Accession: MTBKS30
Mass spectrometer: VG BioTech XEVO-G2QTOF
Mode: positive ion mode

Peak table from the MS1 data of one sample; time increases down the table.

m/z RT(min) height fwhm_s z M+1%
98.983 1.82 1.6e2 3 - -
176.092 1.82 3.3e2 4 - -
241.158 1.82 2.0e2 6 - -
484.110 1.83 1.5e2 6 - -
166.087 1.84 1.4e2 3 - -
133.103 1.85 2.9e2 5 - -
130.049 1.89 1.8e2 3 - -
169.976 1.90 2.8e2 4 - -
139.006 1.90 1.5e2 6 - -
120.082 1.90 1.2e2 5 - -
166.083 1.90 2.4e2 4 - -
159.964 1.90 1.5e2 3 - -
171.988 1.91 2.0e2 4 - -
200.129 1.91 2.0e2 2 - -
125.023 1.91 1.4e2 2 - -
157.050 1.91 1.3e2 2 - -
284.101 1.92 3.7e2 1 - -
143.033 1.92 2.2e2 3 - -
116.073 1.92 1.9e2 2 - -
203.973 1.92 1.2e2 2 - -
138.053 1.92 2.0e2 2 - -
187.075 1.92 1.6e2 2 - -
158.001 1.92 1.5e2 3 - -
186.955 1.93 2.2e2 7 - -
110.020 1.93 1.6e2 4 - -
129.017 1.93 1.6e2 2 - -
120.080 1.93 1.4e2 5 - -
182.983 1.93 2.8e2 4 - -
284.099 1.93 2.7e2 2 - -
171.995 1.93 2.0e2 1 - -
116.069 1.93 1.2e2 3 - -
138.055 1.94 3.0e2 3 - -
111.020 1.94 1.8e2 2 - -
158.005 1.94 1.3e2 2 - -
136.057 1.94 1.2e2 3 - -
356.114 1.95 1.8e2 1 - -
149.926 1.95 1.2e2 2 - -
129.053 1.95 1.7e2 5 - -
308.086 1.95 2.4e2 2 - -
426.023 1.95 1.5e2 2 - -
308.095 1.96 1.6e2 3 - -
411.082 1.96 1.4e2 2 - -
154.992 1.96 1.2e2 3 - -
165.054 1.96 1.7e2 3 - -
111.019 1.97 3.8e2 1 - -
189.098 1.97 2.0e2 3 - -
200.130 1.97 1.9e2 3 - -
113.965 1.97 1.6e2 1 - -
184.990 1.97 1.2e2 1 - -
166.082 1.97 2.4e2 2 - -
110.021 1.97 1.8e2 2 - -
111.042 1.98 1.8e2 1 - -
148.062 1.98 1.7e2 4 - -
197.083 1.98 1.7e2 2 - -
412.073 1.98 1.3e2 2 - -
164.043 1.98 3.2e2 8 - -
186.959 1.98 2.5e2 2 - -
337.090 1.99 2.7e2 4 - -
132.098 1.99 1.7e2 1 - -
182.989 1.99 1.5e2 3 - -
153.053 1.99 1.4e2 2 - -
426.026 2.00 2.1e2 1 - -
467.048 2.00 1.8e2 2 - -
203.081 2.00 1.8e2 2 - -
180.089 2.00 3.0e2 3 - -
130.049 2.00 1.7e2 2 - -
660.176 2.00 1.6e2 1 - -
158.000 2.00 1.4e2 5 - -
186.950 2.01 1.8e2 4 - -
129.017 2.01 1.3e2 2 - -
157.049 2.01 2.1e2 4 - -
139.038 2.01 1.8e2 4 - -
230.103 2.02 2.1e2 4 - -
128.944 2.02 1.5e2 2 - -
111.016 2.02 1.4e2 2 - -
202.949 2.02 3.1e2 4 - -
313.087 2.02 3.1e2 1 - -
230.099 2.02 2.1e2 4 - -
165.055 2.02 1.6e2 1 - -
353.089 2.03 3.2e2 6 - -
169.975 2.03 2.8e2 2 - -
411.075 2.03 2.9e2 3 - -
371.152 2.03 1.9e2 3 - -
168.105 2.06 2.6e2 5 - -
130.053 2.06 1.9e2 3 - -
113.963 2.06 1.6e2 8 - -
292.045 2.06 1.2e2 3 - -
312.168 2.06 1.2e2 3 - -
321.034 2.06 1.2e2 3 - -
371.145 2.06 2.8e2 4 - -
320.016 2.06 2.6e2 4 - -
209.090 2.06 1.7e2 3 - -
154.990 2.06 1.3e2 3 - -
111.020 2.06 3.3e2 2 - -
144.064 2.06 2.7e2 1 - -
171.992 2.06 2.4e2 5 - -
166.068 2.07 1.7e2 2 - -
303.084 2.07 1.7e2 3 - -
145.049 2.07 1.5e2 1 - -
105.053 2.07 1.2e2 1 - -
120.080 2.07 2.5e2 7 - -
320.022 2.07 2.0e2 5 - -
181.050 2.07 1.8e2 4 - -
147.062 2.07 1.4e2 1 - -
116.070 2.07 1.4e2 3 - -
169.975 2.08 3.0e2 3 1 13
298.116 2.08 1.8e2 1 - -
156.965 2.08 1.3e2 3 - -
181.045 2.08 2.3e2 1 - -
210.074 2.08 1.6e2 2 - -
112.017 2.08 1.5e2 1 - -
184.982 2.08 1.3e2 3 - -
308.195 2.08 1.3e2 3 - -
540.137 2.08 1.2e2 4 - -
141.962 2.09 3.3e2 5 - -
180.087 2.09 3.1e2 1 - -
540.117 2.09 1.4e2 2 - -
159.963 2.09 1.3e2 3 - -
662.206 2.09 1.2e2 1 - -
182.985 2.10 3.1e2 5 - -
141.956 2.11 3.4e2 4 - -
539.130 2.11 2.7e2 1 - -
130.051 2.12 1.6e2 2 - -
88.111 2.12 1.7e2 3 - -
272.086 2.12 1.7e2 1 - -
98.984 2.13 1.6e2 4 - -
180.084 2.13 1.7e2 3 - -
129.017 2.13 1.5e2 4 - -
144.101 2.13 1.5e2 4 - -
166.089 2.14 2.1e2 2 - -
96.961 2.14 1.2e2 3 - -
110.019 2.15 2.3e2 3 - -
182.986 2.15 2.5e2 1 - -
143.037 2.15 1.4e2 2 - -
110.022 2.15 1.3e2 2 - -
190.104 2.16 1.8e2 2 - -
169.979 2.16 2.5e2 3 - -
355.099 2.17 2.4e2 1 - -
199.988 2.17 2.1e2 2 - -
169.974 2.17 2.1e2 1 - -
112.017 2.17 1.9e2 4 - -
328.197 2.17 1.3e2 3 - -
106.063 2.18 2.6e2 1 - -
171.989 2.18 1.8e2 1 - -
411.078 2.18 1.3e2 1 - -
113.059 2.18 1.2e2 5 - -
186.955 2.18 3.2e2 5 - -
467.051 2.18 1.2e2 5 - -
139.038 2.19 3.0e2 2 - -
308.088 2.19 1.6e2 2 - -
130.047 2.19 1.5e2 1 - -
215.104 2.19 1.2e2 1 - -
355.101 2.19 3.8e2 1 - -
271.070 2.19 2.9e2 1 - -
286.130 2.19 2.3e2 2 - -
171.993 2.19 1.7e2 2 - -
106.064 2.20 3.8e2 1 - -
193.070 2.20 2.7e2 4 - -
271.079 2.20 1.8e2 3 - -
247.129 2.20 3.1e2 3 - -
368.097 2.20 3.0e2 4 - -
157.998 2.21 2.6e2 3 - -
159.961 2.24 1.3e2 3 - -
128.953 2.24 3.5e2 2 - -
199.990 2.24 1.8e2 3 - -
129.019 2.25 1.4e2 5 - -
103.054 2.27 2.9e2 3 - -
186.962 2.27 2.7e2 2 - -
130.008 2.27 1.3e2 2 - -
158.002 2.27 1.6e2 3 - -
96.959 2.27 1.2e2 5 - -
141.960 2.28 2.5e2 9 - -
186.955 2.28 2.1e2 3 - -
156.964 2.28 1.4e2 5 - -
182.982 2.29 3.0e2 5 - -
158.076 2.30 1.4e2 4 - -
158.072 2.31 1.5e2 4 - -
165.056 2.31 1.5e2 4 - -
415.106 2.33 3.0e2 3 - -
111.019 2.33 2.7e2 3 - -
198.087 2.33 1.7e2 4 - -
182.962 2.34 1.5e2 2 - -
98.985 2.34 1.3e2 2 - -
422.207 2.34 1.2e2 3 - -
169.976 2.34 3.0e2 5 - -
137.058 2.34 1.7e2 5 - -
171.150 2.34 1.5e2 1 - -
165.052 2.35 2.5e2 4 - -
183.065 2.35 1.5e2 4 - -
110.019 2.36 3.2e2 9 - -
171.988 2.36 1.6e2 4 - -
158.084 2.38 2.9e2 5 - -
171.995 2.38 2.2e2 4 - -
182.987 2.38 2.1e2 6 - -
113.963 2.38 1.8e2 3 - -
158.006 2.38 1.4e2 3 - -
186.957 2.39 3.0e2 5 - -
156.967 2.39 1.5e2 6 - -
113.061 2.40 1.9e2 2 - -
153.127 2.40 1.7e2 2 - -
202.108 2.40 1.4e2 4 - -
169.087 2.40 1.2e2 2 - -
110.520 2.40 1.2e2 1 - -
279.131 2.40 2.5e2 2 - -
141.956 2.40 2.5e2 2 - -
182.964 2.40 1.5e2 2 - -
127.076 2.40 1.3e2 4 - -
169.046 2.41 2.2e2 4 - -
147.933 2.41 1.8e2 3 - -
120.084 2.41 1.2e2 1 - -
374.076 2.43 2.3e2 3 - -
660.185 2.43 2.1e2 2 - -
169.980 2.44 2.4e2 3 - -
141.963 2.44 2.2e2 4 - -
531.122 2.44 1.5e2 3 - -
177.054 2.45 2.6e2 5 - -
184.987 2.45 1.5e2 2 - -
707.183 2.46 2.5e2 2 - -
726.218 2.46 2.4e2 3 - -
171.993 2.46 2.1e2 8 - -
762.105 2.46 2.1e2 1 - -
689.169 2.46 2.6e2 4 - -
519.134 2.46 2.5e2 4 - -
186.950 2.46 2.2e2 5 - -
135.044 2.46 1.8e2 3 - -
308.097 2.46 1.2e2 3 - -
726.225 2.47 2.8e2 4 - -
182.987 2.47 2.5e2 3 - -
660.168 2.47 2.4e2 5 - -
516.220 2.47 1.5e2 5 - -
139.042 2.47 1.5e2 3 - -
193.075 2.47 1.2e2 3 - -
747.155 2.48 3.2e2 4 - -
709.178 2.48 3.1e2 3 - -
710.211 2.48 3.0e2 7 - -
327.110 2.48 2.9e2 4 - -
356.101 2.48 2.6e2 3 - -
179.032 2.48 2.2e2 4 - -
157.049 2.48 1.8e2 3 - -
353.082 2.48 1.6e2 2 - -
516.236 2.48 1.2e2 4 - -
516.116 2.48 2.0e2 6 - -
762.116 2.48 1.7e2 4 - -
135.041 2.48 1.4e2 3 - -
202.949 2.49 2.8e2 5 - -
707.195 2.49 2.4e2 4 - -
370.089 2.49 1.6e2 3 - -
760.097 2.49 1.2e2 2 - -
181.050 2.50 2.0e2 2 - -
151.037 2.50 1.7e2 2 - -
397.200 2.50 3.1e2 3 - -
707.170 2.50 3.0e2 3 1 60
169.976 2.50 2.8e2 8 - -
382.061 2.50 2.5e2 2 - -
396.128 2.50 2.3e2 4 - -
149.930 2.51 1.2e2 8 - -
393.047 2.51 1.3e2 4 - -
155.068 2.51 1.3e2 3 - -
129.016 2.52 1.4e2 5 - -
129.052 2.52 1.4e2 4 - -
153.126 2.52 1.2e2 4 - -
186.953 2.54 2.0e2 4 - -
115.074 2.54 1.8e2 2 - -
141.958 2.55 3.2e2 3 - -
182.982 2.55 2.7e2 5 - -
342.208 2.55 2.2e2 3 - -
154.988 2.55 2.0e2 3 - -
122.100 2.55 1.3e2 1 - -
187.097 2.55 1.2e2 2 - -
110.019 2.56 3.2e2 1 - -
122.093 2.56 2.1e2 1 - -
105.068 2.56 1.8e2 1 - -
111.021 2.56 3.2e2 2 - -
139.037 2.56 2.4e2 1 - -
199.990 2.56 1.4e2 2 - -
517.133 2.56 2.8e2 1 - -
135.102 2.56 1.3e2 1 - -
171.998 2.57 1.8e2 2 - -
335.111 2.57 1.9e2 3 - -
182.963 2.57 1.5e2 1 - -
169.969 2.57 1.3e2 2 - -
111.984 2.57 1.2e2 2 - -
113.057 2.57 1.2e2 5 - -
709.199 2.59 3.4e2 1 - -
186.960 2.59 2.1e2 4 - -
375.108 2.59 1.6e2 1 - -
154.991 2.60 2.6e2 1 - -
113.963 2.60 2.2e2 1 - -
141.956 2.60 1.9e2 8 - -
308.089 2.60 1.7e2 1 - -
499.116 2.60 1.4e2 2 - -
141.959 2.60 2.5e2 2 - -
153.126 2.60 1.6e2 1 - -
515.113 2.60 1.5e2 3 - -
169.084 2.60 1.3e2 3 - -
147.930 2.60 1.3e2 2 - -
153.091 2.60 1.2e2 4 - -
202.951 2.61 3.7e2 3 - -
158.001 2.61 2.6e2 2 - -
113.060 2.61 1.3e2 2 - -
110.021 2.62 2.5e2 3 - -
709.187 2.62 2.1e2 8 - -
199.988 2.62 1.7e2 7 - -
111.018 2.63 2.4e2 3 - -
171.993 2.63 1.8e2 3 - -
762.126 2.63 1.5e2 1 - -
171.099 2.63 1.4e2 5 - -
217.540 2.64 1.6e2 6 - -
147.065 2.64 1.2e2 5 - -
392.045 2.65 2.0e2 2 - -
372.140 2.65 1.4e2 2 - -
498.019 2.66 1.9e2 13 - -
153.131 2.66 1.2e2 10 - -
1114.192 2.67 3.0e2 7 - -
135.043 2.67 2.7e2 8 - -
335.081 2.67 2.5e2 6 - -
707.164 2.67 1.7e2 7 - -
1120.202 2.67 1.3e2 5 - -
497.108 2.70 3.7e2 5 - -
1471.319 2.70 2.8e2 6 - -
157.051 2.70 2.8e2 6 - -
139.039 2.70 1.8e2 10 - -
1472.297 2.70 1.8e2 6 - -
129.055 2.70 1.3e2 8 - -
728.178 2.72 3.2e2 7 2 44
762.122 2.72 3.0e2 6 - -
377.085 2.72 2.3e2 9 - -
689.166 2.72 1.4e2 6 - -
551.130 2.73 3.6e2 7 2 58
335.075 2.73 3.3e2 6 - -
307.084 2.73 2.9e2 8 - -
151.039 2.73 1.8e2 5 - -
601.080 2.73 1.7e2 7 - -
395.061 2.73 1.7e2 10 - -
369.082 2.73 1.2e2 6 - -
325.082 2.74 3.5e2 8 - -
141.960 2.74 2.5e2 7 - -
337.085 2.74 2.2e2 2 - -
691.166 2.74 2.0e2 5 - -
134.035 2.74 1.4e2 10 - -
290.014 2.75 1.3e2 5 - -
288.019 2.77 2.3e2 2 - -
454.017 2.77 1.7e2 7 - -
308.086 2.77 1.4e2 7 - -
498.003 2.77 1.3e2 4 - -
351.076 2.77 1.3e2 6 - -
202.951 2.78 1.9e2 7 - -
447.112 2.78 1.7e2 3 - -
165.050 2.78 1.5e2 5 - -
146.060 2.79 1.5e2 5 - -
209.096 2.79 2.2e2 5 - -
162.051 2.79 1.3e2 3 - -
182.985 2.80 2.5e2 5 - -
559.197 2.80 1.9e2 5 - -
181.046 2.81 1.5e2 4 - -
169.086 2.81 1.4e2 9 - -
137.059 2.84 1.7e2 5 - -
354.090 2.85 2.1e2 4 - -
265.153 2.86 3.6e2 5 - -
110.019 2.86 3.1e2 14 - -
141.961 2.86 2.4e2 5 - -
709.205 2.86 2.0e2 3 - -
89.506 2.86 1.2e2 5 - -
190.088 2.87 1.5e2 2 - -
283.173 2.87 1.2e2 3 - -
169.976 2.88 2.6e2 9 - -
171.996 2.88 2.3e2 3 - -
182.985 2.88 1.9e2 9 - -
141.956 2.88 1.8e2 3 - -
177.057 2.90 3.3e2 5 1 13
627.162 2.91 3.5e2 7 - -
406.085 2.91 2.2e2 6 - -
515.132 2.91 1.6e2 2 - -
130.161 2.92 1.9e2 5 - -
680.070 2.92 1.4e2 2 - -
186.957 2.93 2.7e2 15 - -
128.953 2.93 2.7e2 6 - -
811.184 2.93 1.9e2 2 - -
515.110 2.93 1.3e2 5 - -
147.931 2.93 1.2e2 7 - -
611.158 2.94 1.3e2 5 - -
367.082 2.94 1.3e2 2 - -
776.231 2.95 3.3e2 5 - -
181.052 2.95 1.7e2 3 - -
156.966 2.95 1.3e2 9 - -
202.951 2.98 3.3e2 8 - -
89.507 2.98 1.9e2 3 - -
128.951 2.99 3.6e2 8 - -
169.978 2.99 2.4e2 4 - -
171.993 2.99 2.4e2 4 - -
154.990 2.99 1.7e2 5 - -
169.083 3.01 1.3e2 4 - -
325.067 3.01 1.2e2 3 - -
127.074 3.01 1.8e2 9 - -
207.065 3.01 1.6e2 2 - -
288.016 3.01 1.5e2 3 - -
377.070 3.02 3.6e2 2 - -
154.991 3.02 1.8e2 3 - -
141.955 3.02 1.5e2 2 - -
128.947 3.02 2.3e2 6 - -
